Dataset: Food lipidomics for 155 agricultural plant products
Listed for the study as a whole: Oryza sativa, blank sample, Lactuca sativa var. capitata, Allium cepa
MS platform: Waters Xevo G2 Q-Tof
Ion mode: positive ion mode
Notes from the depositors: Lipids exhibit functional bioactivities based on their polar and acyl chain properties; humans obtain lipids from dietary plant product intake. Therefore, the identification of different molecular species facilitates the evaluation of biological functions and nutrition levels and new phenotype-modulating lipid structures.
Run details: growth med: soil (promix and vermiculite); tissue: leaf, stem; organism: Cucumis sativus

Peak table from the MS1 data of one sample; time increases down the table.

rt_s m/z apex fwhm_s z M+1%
93 171.137 4.2e2 1 - -
93 213.185 4.9e2 2 - -
94 149.932 1.3e3 7 - -
94 251.186 3.6e2 2 - -
94 170.127 5.6e2 2 - -
94 182.987 3.9e2 2 - -
94 383.256 3.8e2 2 - -
94 227.204 3.7e2 2 - -
94 188.959 9.5e2 8 - -
95 583.404 8.8e2 4 - -
95 1038.076 6.7e2 2 - -
95 170.135 4.9e2 3 - -
95 1383.074 3.4e2 2 - -
95 583.414 6.3e2 2 - -
95 1038.329 5.8e2 1 - -
96 313.275 9.8e2 2 - -
96 213.184 4.2e2 6 - -
96 560.381 4.2e2 1 - -
96 585.431 4.1e2 4 - -
96 1037.069 1.7e3 3 1 43
97 1036.818 1.3e3 4 - -
97 1026.826 3.9e2 2 - -
97 139.049 3.6e2 1 - -
97 584.411 4.1e2 9 - -
97 1038.309 6.5e2 2 - -
97 617.419 5.1e2 5 - -
97 301.213 4.7e2 2 - -
97 1041.081 4.0e2 3 - -
97 181.123 4.3e2 4 - -
97 167.106 3.6e2 1 - -
98 313.274 1.7e3 2 1 24
98 169.133 5.1e2 4 - -
98 518.320 5.6e2 3 - -
98 171.149 1.2e3 7 - -
98 190.954 5.2e2 3 - -
98 1027.074 5.0e2 2 - -
98 485.293 4.7e2 2 - -
99 197.003 7.5e2 2 - -
99 467.277 4.5e2 4 - -
99 403.234 4.5e2 5 1 34
99 521.343 8.0e2 7 - -
99 301.216 5.2e2 3 - -
100 619.428 1.2e3 6 - -
100 129.104 3.9e2 8 - -
100 616.413 3.8e2 1 - -
100 478.291 8.3e2 7 - -
100 403.243 3.5e2 2 - -
101 328.289 6.2e2 3 - -
101 391.281 4.7e2 4 - -
101 583.411 1.2e3 4 - -
101 181.117 4.5e2 3 - -
101 170.132 1.4e3 3 - -
101 505.329 4.3e2 2 - -
102 885.258 1.0e3 3 1 17
102 328.280 6.3e2 2 - -
102 885.747 5.1e2 3 - -
102 599.412 4.9e2 3 - -
102 616.403 4.4e2 3 - -
102 155.116 3.5e2 4 - -
102 1180.341 7.0e2 2 - -
102 342.299 4.6e2 3 - -
102 147.936 4.5e2 2 - -
102 585.417 5.1e2 3 - -
102 584.416 4.7e2 5 - -
102 128.104 4.3e2 1 - -
103 674.441 7.8e2 2 - -
103 302.305 1.3e3 5 - -
103 674.429 9.4e2 3 1 68
103 199.169 1.0e3 5 - -
103 1180.004 7.2e2 5 1 60
104 190.961 8.4e2 4 - -
104 272.261 5.7e2 4 - -
104 1034.054 4.5e2 1 - -
104 221.153 4.0e2 3 - -
105 600.406 8.3e2 2 - -
105 326.377 8.1e2 4 - -
105 170.130 6.8e2 7 - -
105 408.263 4.0e2 2 - -
105 155.971 3.7e2 3 - -
105 1032.824 1.1e3 4 - -
105 197.003 5.2e2 3 - -
105 227.203 5.0e2 2 - -
105 616.418 4.4e2 3 - -
105 1034.309 4.3e2 4 - -
105 188.959 8.9e2 7 - -
105 617.428 5.0e2 4 - -
105 885.525 4.7e2 3 - -
106 147.933 1.1e3 9 - -
106 600.418 7.4e2 3 - -
106 597.401 8.2e2 1 - -
106 633.412 6.6e2 1 - -
106 190.956 5.4e2 2 - -
106 584.406 5.2e2 3 - -
106 182.977 3.6e2 2 - -
106 1034.343 6.9e2 3 - -
106 169.135 5.1e2 3 - -
106 114.094 4.0e2 1 - -
106 1377.438 4.5e2 2 - -
106 169.130 4.4e2 3 - -
106 167.107 3.8e2 2 - -
106 784.434 3.5e2 1 - -
107 848.494 3.8e2 3 - -
107 583.405 8.3e2 3 - -
107 1037.074 5.4e2 3 - -
107 616.409 4.9e2 2 - -
107 171.141 4.0e2 2 - -
107 632.405 3.6e2 4 - -
107 181.122 3.6e2 3 - -
107 111.093 3.5e2 2 - -
108 349.248 4.5e2 1 - -
108 139.110 4.2e2 2 - -
108 854.508 4.0e2 2 - -
108 367.257 5.7e2 4 - -
108 1036.589 4.9e2 1 - -
108 1036.823 3.5e2 4 2 112
108 617.409 5.2e2 1 - -
108 583.414 1.0e3 5 - -
108 672.415 7.2e2 5 - -
108 1037.556 6.4e2 2 - -
108 274.160 4.6e2 4 - -
108 275.255 4.0e2 4 - -
109 520.343 8.1e2 4 - -
109 784.490 5.4e2 5 1 67
109 181.119 5.2e2 3 - -
109 690.440 5.2e2 3 - -
109 599.402 3.7e2 4 - -
109 585.419 1.4e3 2 - -
109 603.428 4.3e2 2 - -
109 585.429 9.6e2 11 - -
109 1026.075 8.5e2 4 - -
109 989.825 5.0e2 3 - -
110 1026.336 1.2e3 3 1 22
110 1088.884 6.5e2 4 - -
110 747.433 5.8e2 3 - -
110 584.408 3.9e2 6 - -
110 990.065 3.6e2 3 - -
110 989.545 4.7e2 5 - -
110 560.342 4.6e2 3 - -
111 228.233 7.1e2 5 - -
111 349.241 4.5e2 3 - -
111 547.350 1.1e3 2 - -
111 989.565 5.3e2 3 - -
111 574.377 5.2e2 4 - -
111 391.281 4.6e2 7 - -
111 989.805 3.6e2 3 - -
112 1021.817 1.0e3 4 - -
112 672.427 7.3e2 4 1 33
112 114.092 5.3e2 2 - -
112 600.419 8.6e2 4 - -
112 742.473 8.2e2 5 1 59
112 634.411 5.7e2 2 - -
112 1022.821 1.8e3 2 - -
112 586.438 7.7e2 2 - -
112 545.368 6.0e2 2 - -
113 1026.318 9.8e2 8 - -
113 603.440 5.5e2 3 - -
113 745.408 1.1e3 2 - -
113 169.132 5.6e2 3 - -
113 1363.102 4.7e2 2 3 172
113 1368.770 3.8e2 2 - -
113 1026.568 1.5e3 3 1 37
113 614.229 1.5e3 2 - -
113 1027.323 1.3e3 2 - -
114 1022.565 1.2e3 1 - -
114 1026.306 7.6e2 2 - -
114 746.421 5.0e2 4 - -
114 616.233 8.9e2 2 - -
114 183.106 4.5e2 3 - -
114 690.495 3.9e2 2 - -
114 1027.070 1.3e3 3 - -
114 758.465 1.0e3 4 - -
114 583.398 5.8e2 3 - -
114 1030.071 4.2e2 3 2 111
114 781.490 4.0e2 2 - -
114 561.379 3.7e2 3 - -
115 615.420 1.0e3 2 - -
115 856.532 8.8e2 3 - -
115 1019.605 5.7e2 2 - -
115 1030.312 5.0e2 3 - -
115 181.126 4.0e2 1 - -
115 1026.814 1.7e3 3 - -
115 171.150 8.2e2 13 - -
115 111.118 3.9e2 2 - -
115 227.202 3.5e2 7 - -
115 147.932 1.2e3 6 - -
115 856.546 9.5e2 2 - -
115 584.417 5.2e2 3 - -
115 498.337 4.4e2 3 - -
115 170.131 1.1e3 1 - -
115 616.241 1.0e3 2 1 45
115 745.421 6.6e2 2 - -
115 344.311 4.4e2 2 - -
115 760.481 4.0e2 2 - -
116 1027.080 9.3e2 2 - -
116 745.411 6.9e2 2 - -
116 1019.596 5.2e2 5 1 32
116 633.430 4.3e2 3 - -
116 603.432 6.6e2 7 - -
116 181.121 5.2e2 1 - -
116 620.432 4.8e2 2 - -
116 128.110 4.8e2 2 - -
116 504.323 3.9e2 2 - -
116 616.409 1.1e3 9 - -
116 522.354 1.1e3 5 1 41
116 583.414 8.2e2 6 - -
116 741.444 6.6e2 2 - -
116 597.396 6.5e2 4 - -
116 688.480 6.0e2 2 - -
116 842.522 5.3e2 2 - -
116 349.278 3.8e2 2 - -
116 632.392 3.7e2 3 - -
117 385.317 4.5e2 1 - -
117 842.505 3.7e2 2 - -
117 436.281 3.6e2 4 - -
117 1002.594 3.9e2 5 - -
117 826.514 3.7e2 3 - -
117 1026.829 8.2e2 1 - -
117 1018.595 5.4e2 5 - -
117 169.139 3.7e2 4 - -
117 190.957 8.8e2 10 - -
117 746.410 4.2e2 2 - -
118 385.329 7.5e2 5 - -
118 572.425 4.7e2 1 - -
118 677.454 3.5e2 4 - -
118 170.128 6.5e2 6 - -
118 676.454 4.5e2 5 - -
118 181.124 3.5e2 15 - -
118 600.409 1.3e3 7 - -
118 128.108 4.6e2 3 - -
119 1037.840 8.8e2 4 - -
119 392.272 6.6e2 5 - -
119 394.286 5.7e2 2 - -
119 171.145 4.8e2 3 - -
119 207.158 4.5e2 2 - -
119 964.522 3.9e2 2 - -
120 335.257 1.7e3 6 - -
120 243.212 1.6e3 5 - -
120 297.204 9.2e2 5 - -
120 1036.322 7.7e2 4 2 159
120 1038.339 5.2e2 5 - -
120 190.954 4.7e2 4 - -
120 301.217 4.5e2 5 - -
121 1378.419 1.7e3 5 - -
121 1036.578 1.5e3 4 2 129
121 1088.870 1.2e3 3 - -
121 1034.587 1.1e3 5 - -
121 1084.541 5.6e2 5 - -
121 565.398 4.1e2 6 - -
121 1034.545 3.5e2 6 - -
122 243.208 1.3e3 7 - -
122 1027.078 5.4e2 8 - -
122 633.407 4.2e2 6 1 66
122 1363.425 1.4e3 2 1 22
122 702.470 1.3e3 6 - -
122 1363.757 1.1e3 5 - -
122 275.258 4.3e2 5 - -
122 1362.769 3.5e2 3 - -
123 1364.096 7.6e2 3 - -
123 786.489 4.3e2 5 - -
123 1026.572 1.2e3 5 - -
124 660.425 5.5e2 3 - -
124 190.964 4.2e2 9 - -
124 1025.811 4.2e2 5 - -
124 630.444 4.0e2 12 - -
124 674.449 3.5e2 6 1 57
125 691.422 7.4e2 2 - -
125 190.959 7.3e2 10 - -
125 1026.823 7.2e2 4 - -
125 629.451 7.0e2 5 - -
125 812.510 1.2e3 6 1 72
125 585.428 1.1e3 11 - -
125 147.932 8.6e2 5 - -
125 1026.583 7.6e2 9 - -
125 582.411 5.2e2 7 - -
125 856.543 4.8e2 4 - -
125 691.400 5.8e2 6 - -
125 391.278 4.2e2 3 - -
126 646.451 1.6e3 7 - -
126 259.206 1.2e3 6 - -
126 1023.057 9.9e2 5 - -
126 585.438 8.5e2 6 - -
126 603.423 5.6e2 5 - -
126 718.467 8.6e2 5 - -
126 170.132 7.0e2 24 - -
126 1026.337 6.2e2 5 - -
126 1037.591 4.2e2 2 - -
126 610.209 1.1e3 2 - -
128 1034.581 1.1e3 4 - -
128 1028.559 9.2e2 6 - -
128 829.497 5.5e2 7 - -
128 1379.093 4.4e2 4 - -
128 701.444 3.8e2 7 - -
128 155.115 3.7e2 6 - -
129 1028.584 1.1e3 6 - -
129 285.220 1.0e3 5 - -
129 633.413 1.0e3 6 - -
129 1377.443 8.0e2 4 - -
129 788.508 7.2e2 5 - -
129 1032.315 6.9e2 6 - -
129 599.415 6.8e2 14 - -
129 789.521 4.1e2 5 - -
130 1376.763 5.8e2 4 1 101
130 822.516 5.4e2 5 - -
130 128.112 5.1e2 6 - -
130 822.550 4.3e2 6 - -
131 845.506 1.3e3 6 - -
131 861.492 1.2e3 7 - -
131 1078.880 1.1e3 3 - -
131 279.163 4.9e2 6 - -
131 843.482 4.5e2 7 - -
131 512.336 1.6e3 4 - -
131 1196.631 1.4e3 3 - -
131 588.364 1.3e3 3 - -
131 1078.547 1.2e3 4 - -
131 184.077 7.6e2 4 - -
131 625.441 5.4e2 8 - -
131 352.321 5.3e2 5 - -
131 149.026 4.5e2 9 - -
132 188.958 8.8e2 23 - -
132 712.501 5.3e2 7 - -
132 634.422 4.4e2 6 - -
133 712.461 7.2e2 4 - -
134 600.418 1.8e3 14 - -
134 128.109 5.6e2 5 - -
135 585.417 6.5e2 8 - -
135 845.485 3.7e2 5 - -
135 171.138 3.5e2 7 - -
135 300.294 4.0e2 11 - -
136 147.932 8.9e2 5 - -
136 459.811 4.7e2 4 - -
137 565.406 4.2e2 3 - -
137 660.472 8.1e2 6 1 48
137 643.471 4.0e2 7 - -
138 337.279 1.4e3 7 - -
138 245.227 9.7e2 4 - -
138 650.435 4.4e2 8 - -
138 662.433 4.1e2 3 - -
138 199.171 3.8e2 12 - -
139 377.266 1.5e3 4 - -
139 346.300 8.8e2 4 - -
139 199.176 8.3e2 7 - -
139 360.317 7.7e2 3 - -
139 373.309 7.5e2 4 - -
139 630.455 6.6e2 9 - -
139 372.317 6.2e2 4 - -
139 185.119 6.0e2 4 - -
139 812.505 6.0e2 7 - -
140 585.429 8.3e2 5 - -
140 720.471 3.5e2 4 - -
140 171.151 7.0e2 9 - -
141 629.457 1.5e3 7 - -
141 188.957 8.2e2 11 - -
141 660.459 7.5e2 2 - -
141 731.432 5.8e2 2 - -
141 814.531 5.0e2 2 1 35
141 873.249 4.9e2 3 - -
141 155.111 4.0e2 4 - -
141 300.290 3.7e2 6 - -
141 171.147 9.0e2 22 - -
141 726.480 8.8e2 4 - -
141 1083.218 8.0e2 4 1 48
141 139.120 5.1e2 1 - -
142 820.517 6.7e2 5 - -
142 872.735 5.3e2 4 - -
143 616.409 1.5e3 3 - -
143 1083.892 5.3e2 4 - -
143 801.509 5.2e2 4 - -
143 755.465 4.1e2 4 - -
143 1083.551 7.8e2 5 1 36
143 147.931 7.2e2 4 - -
143 820.529 6.1e2 4 - -
143 559.407 4.5e2 7 - -
144 743.443 9.5e2 4 - -
144 580.391 8.0e2 5 - -
144 620.428 7.1e2 5 - -
144 710.469 3.5e2 8 - -
145 688.496 6.2e2 10 - -
145 198.094 5.4e2 4 - -
146 524.372 1.3e3 7 - -
146 623.406 1.2e3 5 - -
146 661.481 5.6e2 11 - -
146 629.257 5.1e2 5 - -
147 680.485 1.6e3 6 1 34
147 660.475 7.1e2 15 - -
147 354.334 3.6e2 6 - -
148 1077.537 1.4e3 12 3 160
148 659.479 7.9e2 6 - -
148 712.488 5.3e2 8 - -
149 616.409 9.0e2 5 - -
149 285.226 6.3e2 9 - -
149 629.441 5.1e2 8 - -
150 301.218 5.0e2 6 - -
150 814.530 4.3e2 13 1 34
151 806.530 4.9e2 7 1 59
151 601.543 4.3e2 6 - -
151 237.188 3.8e2 11 - -
152 748.487 1.3e3 8 - -
152 748.450 1.2e3 10 - -
154 586.426 1.7e3 14 - -
154 547.393 9.9e2 10 - -
